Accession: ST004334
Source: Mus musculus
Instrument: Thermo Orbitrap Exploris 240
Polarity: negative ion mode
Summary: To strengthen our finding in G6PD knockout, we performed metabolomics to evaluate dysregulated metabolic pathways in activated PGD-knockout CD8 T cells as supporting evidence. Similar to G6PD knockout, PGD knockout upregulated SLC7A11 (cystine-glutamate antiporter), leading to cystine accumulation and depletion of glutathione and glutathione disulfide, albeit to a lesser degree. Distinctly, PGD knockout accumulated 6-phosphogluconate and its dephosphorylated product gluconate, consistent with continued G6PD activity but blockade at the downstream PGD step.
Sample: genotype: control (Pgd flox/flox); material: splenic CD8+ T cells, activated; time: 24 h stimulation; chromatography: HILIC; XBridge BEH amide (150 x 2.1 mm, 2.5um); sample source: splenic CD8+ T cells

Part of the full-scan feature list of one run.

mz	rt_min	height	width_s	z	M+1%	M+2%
306.013	12.79	5.1e4	29	-	-	-
173.093	12.81	3.4e5	13	1	6	-
261.073	12.81	9.9e4	8	-	-	-
194.049	12.81	7.8e4	12	-	-	-
134.895	12.81	4.6e4	35	-	-	-
243.062	12.84	5.6e4	7	-	-	-
221.031	12.84	4.3e4	27	-	-	-
172.958	12.86	3.9e5	25	-	-	-
116.929	12.86	3.6e5	14	-	-	-
212.054	12.86	2.6e5	27	1	6	-
236.953	12.86	1.4e5	60	-	-	-
200.054	12.86	7.5e4	24	-	-	-
143.916	12.86	4.6e4	20	-	-	-
115.004	12.89	2.8e5	6	-	-	-
160.025	12.89	2.1e5	7	1	3	-
233.103	12.89	5.6e4	25	-	-	-
267.012	12.89	4.1e4	16	-	-	-
263.114	12.89	3.9e4	45	-	-	-
121.030	12.91	3.9e5	44	-	-	-
193.035	12.91	1.1e5	8	-	-	-
114.936	12.91	6.5e4	45	-	-	-
201.026	12.93	5.1e5	39	1	11	13
234.976	12.93	1.7e5	61	1	6	-
252.047	12.93	6.1e4	30	-	-	-
664.118	12.93	4.4e4	6	-	-	-
404.056	12.95	9.4e4	7	1	11	-
236.999	12.95	8.9e4	6	-	-	-
220.119	12.95	8.8e4	7	-	-	-
285.095	12.95	8.4e4	7	-	-	-
641.091	12.95	6.1e4	23	1	29	18
204.971	12.95	3.6e4	13	-	-	-
71.014	12.97	4.1e5	15	1	4	-
289.018	12.97	1.9e5	6	-	-	-
72.993	12.97	1.2e5	15	-	-	-
154.996	12.97	5.9e4	6	-	-	-
146.082	12.97	4.2e4	10	-	-	-
215.937	12.99	1.4e5	10	-	-	-
159.078	12.99	1.2e5	9	-	-	-
236.971	12.99	6.7e4	76	-	-	-
275.022	13.01	3.0e5	9	1	10	-
202.079	13.01	2.1e5	16	1	13	-
232.940	13.01	1.1e5	7	-	-	-
374.977	13.01	1.1e5	5	-	-	-
331.948	13.01	8.1e4	7	-	-	-
330.992	13.01	6.9e4	11	-	-	-
376.974	13.01	6.1e4	5	-	-	-
267.072	13.01	5.1e4	9	-	-	-
378.973	13.01	4.8e4	5	-	-	-
365.002	13.01	4.8e4	7	-	-	-
346.992	13.01	3.9e4	9	-	-	-
202.029	13.01	3.6e4	18	1	23	-
123.902	13.03	4.0e5	9	-	-	-
314.966	13.03	2.9e5	6	-	-	-
283.264	13.03	2.1e5	10	1	17	-
302.045	13.03	2.0e5	6	1	11	-
274.025	13.03	9.4e4	6	-	-	-
522.032	13.03	8.7e4	4	-	-	-
438.082	13.03	8.2e4	9	1	14	-
260.058	13.03	7.9e4	8	-	-	-
302.050	13.03	6.5e4	4	-	-	-
313.969	13.03	6.4e4	8	-	-	-
321.064	13.03	5.1e4	11	-	-	-
327.002	13.03	4.3e4	14	-	-	-
103.040	13.03	3.8e4	29	-	-	-
168.028	13.05	7.1e5	5	1	5	-
347.999	13.05	4.7e5	6	1	10	-
102.056	13.05	4.6e5	4	1	5	-
235.992	13.05	2.1e5	18	-	-	-
227.690	13.05	1.2e5	10	-	-	-
308.992	13.05	1.0e5	9	-	-	-
386.032	13.05	8.5e4	9	-	-	-
75.009	13.05	8.0e4	35	-	-	-
324.094	13.05	7.6e4	9	-	-	-
484.116	13.05	6.0e4	9	-	-	-
249.098	13.05	4.6e4	28	-	-	-
237.988	13.05	4.4e4	14	-	-	-
304.061	13.07	6.0e5	31	1	10	4
403.554	13.07	3.1e5	7	1	8	-
146.049	13.07	2.9e5	9	-	-	-
146.041	13.07	2.6e5	5	-	-	-
205.072	13.07	1.5e5	43	-	-	-
245.971	13.07	1.3e5	12	-	-	-
331.072	13.07	1.2e5	19	1	12	-
276.998	13.07	9.8e4	7	-	-	-
228.036	13.07	8.7e4	9	-	-	-
146.039	13.07	7.9e4	5	-	-	-
146.053	13.07	6.6e4	6	-	-	-
133.020	13.07	6.0e4	15	-	-	-
244.014	13.07	4.9e4	9	-	-	-
249.987	13.07	4.5e4	13	-	-	-
223.981	13.07	3.4e4	7	-	-	-
451.113	13.07	3.3e4	7	-	-	-
261.987	13.10	4.4e5	7	1	8	37
349.017	13.10	3.8e5	6	1	11	42
293.099	13.10	3.3e5	7	1	11	-
228.049	13.10	3.0e5	7	1	6	-
148.050	13.10	2.8e5	7	1	6	-
354.011	13.10	2.7e5	6	-	-	-
146.050	13.10	2.7e5	7	-	-	-
127.051	13.10	1.6e5	12	-	-	-
